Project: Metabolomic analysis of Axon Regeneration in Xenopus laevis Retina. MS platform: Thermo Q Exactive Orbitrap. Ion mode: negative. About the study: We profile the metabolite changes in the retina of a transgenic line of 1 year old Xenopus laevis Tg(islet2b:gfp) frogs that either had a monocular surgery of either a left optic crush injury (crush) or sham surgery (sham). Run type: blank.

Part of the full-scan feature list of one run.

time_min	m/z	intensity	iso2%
11.22	158.8457	5.4e3	-
11.22	129.9746	5.3e3	-
11.22	128.9584	4.9e3	-
11.22	202.9868	4.8e3	-
11.22	298.9428	4.7e3	-
11.22	248.9602	4.1e3	-
11.22	194.9880	3.9e3	-
11.22	262.9759	3.6e3	-
11.22	242.9432	3.5e3	-
11.22	195.8102	3.5e3	-
11.22	256.9590	3.4e3	-
11.22	146.9649	3.0e3	-
11.22	161.8415	3.0e3	-
11.22	325.1843	1.7e3	-
11.22	119.9458	1.1e3	-
11.22	218.9628	8.5e2	-
11.22	264.9343	7.3e2	-
11.22	87.6793	6.8e2	-
11.35	134.8646	9.3e4	-
11.35	160.8410	9.3e4	93
11.35	134.8649	6.2e4	-
11.35	155.8731	5.5e4	-
11.35	172.0870	3.9e4	-
11.35	164.8351	2.7e4	-
11.35	119.0337	1.9e4	-
11.35	174.9552	1.9e4	-
11.35	127.0001	1.4e4	-
11.35	188.9710	1.2e4	-
11.35	80.9735	1.1e4	-
11.35	138.8589	7.6e3	-
11.35	158.9776	7.6e3	-
11.35	82.9527	6.2e3	-
11.35	158.8457	6.2e3	-
11.35	172.9933	5.5e3	-
11.35	248.9602	5.1e3	-
11.35	421.2265	4.9e3	-
11.35	194.9879	4.4e3	-
11.35	129.9746	4.4e3	-
11.35	146.9649	3.3e3	-
11.35	102.9555	3.2e3	-
11.35	170.8323	2.9e3	-
11.35	179.9019	2.5e3	-
11.35	141.0158	2.1e3	-
11.35	119.9458	1.6e3	-
11.35	789.1644	9.2e2	-
11.35	177.8645	7.3e2	-
11.42	312.7309	5.2e2	-
11.42	87.6811	4.2e2	-
11.45	134.8637	6.7e4	-
11.45	195.8104	8.8e3	-
11.45	159.8684	7.1e3	-
11.45	87.6800	7.8e2	-
11.47	84.9498	1.8e3	-
11.50	159.8441	4.7e3	-
11.50	87.6857	8.5e2	-
11.53	160.8410	6.8e4	-
11.53	162.8380	6.5e4	-
11.53	105.0180	4.1e4	-
11.53	82.9527	2.2e4	-
11.53	102.9555	4.6e3	-
11.53	92.0057	4.5e3	-
11.53	182.8734	3.4e3	-
11.53	224.8028	2.3e3	-
11.53	179.8776	1.3e3	-
11.53	187.0089	1.3e3	-
11.61	164.8351	6.5e4	-
11.61	172.8293	2.7e3	-
11.61	279.0556	1.4e3	-
11.61	148.9052	1.4e3	-
11.61	260.0042	6.0e2	-
11.63	105.9591	2.2e4	-
11.63	158.8457	1.7e4	-
11.63	161.8413	1.5e4	-
11.63	158.9775	1.2e4	14
11.63	159.8441	1.1e4	-
11.63	172.9932	9.6e3	15
11.63	188.9710	7.4e3	-
11.63	189.9307	7.2e3	-
11.63	170.8323	5.1e3	-
11.63	129.9746	4.8e3	-
11.63	168.8353	3.9e3	-
11.63	140.9850	3.6e3	-
11.63	148.9487	3.3e3	-
11.63	179.9019	3.2e3	-
11.63	267.8130	3.1e3	-
11.63	187.0091	3.1e3	-
11.63	185.8446	3.1e3	-
11.63	169.8730	2.8e3	-
11.63	164.9263	2.5e3	-
11.63	160.8376	2.3e3	-
11.63	226.9655	2.0e3	-
11.63	130.9562	1.9e3	-
11.63	208.9340	1.8e3	-
11.63	186.8633	1.8e3	-
11.63	227.7930	1.7e3	-
11.63	164.9005	1.6e3	-
11.63	145.9406	1.5e3	-
11.63	183.8888	1.4e3	-
11.63	142.9740	1.3e3	-
11.63	126.9037	1.2e3	-
11.63	156.9955	1.2e3	-
11.63	174.8280	1.1e3	-
11.63	150.9459	1.1e3	-
11.63	130.9825	8.2e2	-
11.63	121.0283	8.2e2	-
11.63	254.9971	8.0e2	-
11.63	196.9463	7.6e2	-
11.63	160.8677	6.6e2	-
11.63	216.9367	6.2e2	-
11.63	174.8263	6.0e2	-
11.63	125.8718	5.3e2	-
11.63	373.0102	4.7e2	-
11.66	204.9435	2.3e4	-
11.66	190.9277	2.0e4	-
11.66	170.8699	1.9e4	-
11.66	119.0337	1.9e4	-
11.66	187.8602	1.4e4	-
11.66	127.0001	1.4e4	-
11.66	172.8670	1.2e4	-
11.66	174.9552	1.1e4	-
11.66	184.8857	1.1e4	-
11.66	180.8988	8.7e3	-
11.66	218.9593	8.5e3	-
11.66	186.8827	7.7e3	-
11.66	203.9466	7.6e3	-
11.66	194.9146	5.8e3	-
11.66	146.9375	5.7e3	-
11.66	126.8798	4.3e3	-
11.66	146.9648	3.6e3	-
11.66	160.9532	3.2e3	-
11.66	135.9698	3.2e3	-
11.66	182.8959	2.7e3	-
11.66	217.9623	2.3e3	-
11.66	68.9943	1.9e3	-
11.66	193.8147	1.9e3	-
11.66	418.0806	1.7e3	-
11.66	257.9189	1.7e3	-
11.66	178.9421	1.6e3	-
11.66	139.0059	1.5e3	-
11.66	247.8095	1.5e3	-
11.66	155.8698	1.4e3	-
11.66	255.7702	1.3e3	-
11.66	286.9471	1.3e3	-
11.66	159.9564	1.3e3	-
11.66	387.0259	1.2e3	-
11.66	271.9347	1.0e3	-
11.66	166.9234	9.5e2	-
11.66	332.9403	8.3e2	-
11.66	334.9021	8.1e2	-
11.66	114.9351	7.8e2	-
11.66	226.9140	7.4e2	-
11.66	208.9394	7.2e2	-
11.66	276.9916	7.0e2	-
11.66	87.6894	6.9e2	-
11.66	264.9343	6.6e2	-
11.66	437.0227	6.1e2	-
11.69	80.9735	1.6e4	-
11.69	298.9428	1.3e4	-
11.69	110.9987	9.8e3	-
11.69	421.2264	4.4e3	-
11.69	258.9157	3.2e3	-
11.69	272.9315	3.1e3	-
11.69	202.9868	2.8e3	-
11.69	128.8769	2.8e3	-
11.69	173.0841	1.5e3	-
11.69	208.9304	1.3e3	-
11.69	253.7723	1.3e3	-
11.69	181.8990	1.2e3	-
11.69	220.9597	1.1e3	-
11.69	182.8906	1.1e3	-
11.69	188.8798	1.1e3	-
11.69	201.8210	1.1e3	-
11.69	164.9466	1.0e3	-
11.69	170.8716	1.0e3	-
11.69	348.9175	9.2e2	-
11.69	206.7887	8.2e2	-
11.69	150.9244	7.9e2	-
11.69	118.9683	5.5e2	-
11.71	84.9498	1.3e4	-
11.71	180.8754	8.2e3	-
11.71	87.6846	9.1e2	-
11.71	594.3216	6.9e2	-
11.71	158.9088	6.1e2	-
11.74	156.8725	2.1e3	-
11.74	236.9788	1.4e3	-
11.74	300.9386	7.6e2	-
11.76	153.9911	2.9e4	-
11.76	259.0009	6.2e3	-
11.76	162.9021	4.8e3	-
11.76	121.9119	2.3e3	-
11.76	165.9019	2.2e3	-
11.76	156.8764	2.2e3	-
11.76	226.8012	2.1e3	-
11.76	179.8789	1.8e3	-
11.76	159.8658	1.7e3	-
11.76	231.9834	1.7e3	-
11.76	123.9101	1.7e3	-
11.76	224.9158	1.3e3	-
11.76	179.9177	1.3e3	-
11.76	181.8769	1.2e3	-
11.76	158.8744	1.1e3	-
11.76	323.0134	9.5e2	-
11.76	482.0931	7.4e2	-
11.76	135.0189	6.6e2	-
11.76	412.9664	5.3e2	-
11.79	386.0744	2.6e3	-
11.79	167.9001	1.3e3	-
11.79	218.9881	1.1e3	-
11.79	486.0679	8.6e2	-
11.79	271.8096	8.2e2	-
11.82	105.0180	3.9e4	-
11.82	221.8000	2.1e4	-
11.84	82.9528	7.6e4	-
11.84	107.9925	2.8e3	-
11.84	96.9588	1.4e3	-
11.84	789.1589	9.4e2	-
11.84	257.7679	9.2e2	-
11.84	204.7909	7.7e2	-
11.84	130.9914	7.6e2	-
11.84	210.8958	5.7e2	-
11.87	387.0777	5.6e2	-
11.90	162.8344	1.8e3	-
11.90	210.9000	1.3e3	-
11.90	274.8968	1.2e3	-
11.90	141.8939	9.6e2	-
11.92	157.8713	7.0e4	-
11.92	136.8619	6.6e4	-
11.92	157.8701	3.7e4	-
11.92	153.9911	3.6e4	-
11.92	159.8684	3.1e4	-
11.92	136.8608	2.2e4	-
11.92	246.8047	1.4e4	-
11.92	110.9987	1.3e4	-
11.92	193.8148	9.7e3	-
11.92	224.8030	5.1e3	-
11.92	248.8021	4.8e3	-
11.92	131.9891	4.5e3	-
11.92	251.8903	3.9e3	-
11.92	125.8990	3.5e3	-
11.92	336.0776	3.3e3	-
11.92	168.9884	3.0e3	-
11.92	307.9605	2.9e3	48
11.92	259.0497	2.7e3	-
11.92	432.0961	2.3e3	-
11.92	160.8374	2.3e3	-
11.92	253.8882	2.2e3	-
11.92	118.0034	2.0e3	-
11.92	138.0185	1.9e3	-
11.92	148.9054	1.8e3	-
11.92	177.8439	1.8e3	-
11.92	161.8642	1.7e3	-
11.92	208.8978	1.6e3	-
11.92	529.6421	1.5e3	-
11.92	139.8958	1.5e3	-
11.92	224.9976	1.4e3	-
11.92	186.8633	1.3e3	-
11.92	242.9894	1.1e3	-
11.92	328.1277	1.1e3	-
11.92	277.1304	1.1e3	-
11.92	257.0463	1.0e3	-
11.92	121.0031	1.0e3	-
11.92	156.8703	9.8e2	-
11.92	383.1570	9.2e2	-
11.92	199.8229	8.7e2	-
11.92	308.8956	8.0e2	-
11.92	228.7983	7.4e2	-
11.92	211.8303	7.3e2	-
11.92	161.8488	7.2e2	-
11.92	211.8052	6.3e2	-
11.92	394.9004	5.7e2	-
11.92	276.8949	5.1e2	-
11.95	256.0492	6.0e4	-
11.95	187.8602	4.2e4	66
11.95	235.0833	3.9e4	-
11.95	190.9277	2.4e4	-
11.95	170.8699	2.4e4	-
11.95	158.8457	2.1e4	-
11.95	204.9435	2.0e4	-
11.95	210.0611	1.6e4	-
11.95	127.0001	1.5e4	-
11.95	184.8857	1.5e4	-
11.95	172.8670	1.3e4	-
11.95	166.8322	1.1e4	-
11.95	180.8988	1.1e4	-
11.95	138.8590	1.1e4	-
11.95	218.9592	9.3e3	-
11.95	174.9552	9.1e3	-
11.95	186.8828	8.0e3	-
11.95	188.9710	7.1e3	-
11.95	128.9584	7.0e3	-
11.95	194.9879	6.4e3	-
11.95	194.9146	6.1e3	-
11.95	189.9308	5.8e3	-
11.95	203.9465	5.8e3	-
11.95	183.8475	5.5e3	-
11.95	146.9375	5.3e3	-
11.95	191.8543	4.7e3	-
11.95	126.8798	4.1e3	-
11.95	185.8446	4.0e3	-
11.95	305.9630	3.5e3	-
11.95	182.8959	3.4e3	-
11.95	169.8730	3.1e3	-
11.95	179.9019	3.0e3	-
11.95	187.0091	2.9e3	-
11.95	140.9850	2.7e3	-
11.95	178.8146	2.6e3	-
11.95	125.8979	2.5e3	-
11.95	171.8701	2.4e3	-
11.95	136.9087	2.4e3	-
11.95	159.8777	2.3e3	-
11.95	176.8164	2.3e3	-
11.95	164.9263	2.3e3	-
11.95	223.8489	2.1e3	-
11.95	173.0841	2.1e3	-
11.95	298.0962	1.7e3	-
11.95	206.0122	1.7e3	-
11.95	250.1114	1.6e3	-
11.95	157.8620	1.4e3	-
11.95	160.9752	1.3e3	-
11.95	159.9784	1.3e3	-
11.95	161.8747	1.3e3	-
11.95	183.8887	1.2e3	-
11.95	258.9845	8.0e2	-
11.95	91.8758	6.5e2	-
11.95	122.9501	6.0e2	-
11.95	238.0927	5.6e2	-
11.95	195.9145	5.2e2	-
11.98	84.9498	4.5e4	-
11.98	119.0338	2.7e4	-
11.98	92.0057	1.4e4	-
11.98	102.9555	1.0e4	-
11.98	221.8519	6.8e3	-
11.98	94.9892	6.1e3	-
11.98	93.0066	5.6e3	-
11.98	68.9944	3.2e3	-
11.98	104.9526	2.9e3	-
11.98	92.9267	2.8e3	-
11.98	222.8108	2.8e3	-
11.98	96.9862	2.7e3	-
11.98	94.9237	2.6e3	-
11.98	312.9727	1.9e3	-
11.98	90.0084	1.8e3	-
11.98	179.8410	1.7e3	-
11.98	114.9886	1.6e3	-
11.98	362.9696	1.6e3	-
11.98	98.9055	1.4e3	-
11.98	241.7576	1.1e3	-
11.98	115.0024	1.0e3	-
11.98	209.0610	8.4e2	-
11.98	216.9367	6.9e2	-
11.98	100.9035	6.7e2	-
11.98	249.9415	5.5e2	-
12.01	218.8166	7.8e3	-
12.01	244.9851	6.7e3	-
12.01	220.8137	6.6e3	-
12.01	269.8113	2.8e3	-
12.01	187.8935	1.7e3	-
12.01	144.8938	1.3e3	-
12.01	308.9978	1.2e3	-
12.01	201.9092	1.1e3	-
12.01	127.8961	1.1e3	-
12.01	175.9678	7.3e2	-
12.01	146.8908	6.4e2	-
12.01	203.9075	5.7e2	-
12.01	720.4979	4.5e2	-
12.03	221.8000	3.4e4	-
12.03	223.7982	3.0e4	-
12.03	225.7952	1.9e4	-
12.03	244.8065	1.5e4	-
12.03	227.7933	4.3e3	-
12.03	312.7311	2.6e3	-
12.03	314.7288	1.5e3	-
12.03	158.8695	1.2e3	-
12.03	187.9074	1.1e3	-
12.03	250.7998	9.8e2	-
12.03	229.7905	8.9e2	-
12.06	206.9880	4.3e2	-
12.09	221.8000	2.9e4	-
12.09	310.7331	1.3e3	-
12.09	158.8698	1.2e3	-
12.09	368.0837	1.1e3	-
12.09	160.8682	4.7e2	-
12.12	157.8713	5.2e4	-
12.12	286.0808	3.8e4	-
12.12	201.8013	3.1e4	-
12.12	110.9987	1.4e4	-
12.12	193.8148	1.4e4	-
12.12	255.8218	1.0e4	-
12.12	257.8189	1.0e4	-
12.12	231.0705	8.8e3	-
12.12	123.9008	8.1e3	-
12.12	186.1029	6.9e3	-
12.12	146.9073	6.2e3	-
12.12	200.1186	4.9e3	-
12.12	381.1599	4.5e3	-
12.12	259.8160	3.9e3	-
12.12	203.7984	2.6e3	-
12.12	439.6838	2.5e3	-
12.12	441.6809	2.5e3	-
12.12	140.9116	2.2e3	-
